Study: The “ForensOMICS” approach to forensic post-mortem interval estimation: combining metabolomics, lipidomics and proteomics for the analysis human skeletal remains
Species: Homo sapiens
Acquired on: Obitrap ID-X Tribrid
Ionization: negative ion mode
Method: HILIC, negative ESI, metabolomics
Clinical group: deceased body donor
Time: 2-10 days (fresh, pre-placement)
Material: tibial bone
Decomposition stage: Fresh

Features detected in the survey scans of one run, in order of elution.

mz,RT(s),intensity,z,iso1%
462.233,111,6.3e4,-,-
567.175,111,5.3e4,-,-
808.830,111,5.2e4,-,-
735.064,111,5.2e4,-,-
582.878,111,5.1e4,-,-
391.175,111,4.8e4,-,-
562.387,111,4.5e4,-,-
499.098,111,4.2e4,-,-
717.054,111,4.0e4,-,-
571.367,111,3.7e4,-,-
530.865,111,3.6e4,-,-
636.817,111,3.6e4,-,-
851.069,112,4.0e4,-,-
429.247,112,3.7e4,-,-
824.804,112,3.2e4,-,-
563.147,112,1.3e5,1,31
590.383,112,5.0e4,-,-
593.247,112,4.5e4,-,-
465.212,112,3.9e4,-,-
693.342,112,3.6e4,-,-
601.377,112,3.1e4,-,-
625.356,113,1.2e5,1,35
440.996,113,1.1e5,-,-
511.134,113,9.5e4,-,-
487.001,113,9.0e4,-,-
665.119,113,8.3e4,-,-
545.118,113,6.0e4,-,-
637.357,113,4.4e4,-,-
890.582,113,4.2e4,-,-
631.448,113,4.2e4,-,-
633.460,113,3.9e4,-,-
683.260,113,3.8e4,-,-
607.343,113,3.4e4,-,-
376.163,113,3.3e4,-,-
409.144,113,9.9e4,-,-
597.132,113,8.6e4,-,-
443.147,113,7.6e4,-,-
613.412,113,4.4e4,-,-
607.262,113,3.7e4,-,-
835.096,113,3.5e4,-,-
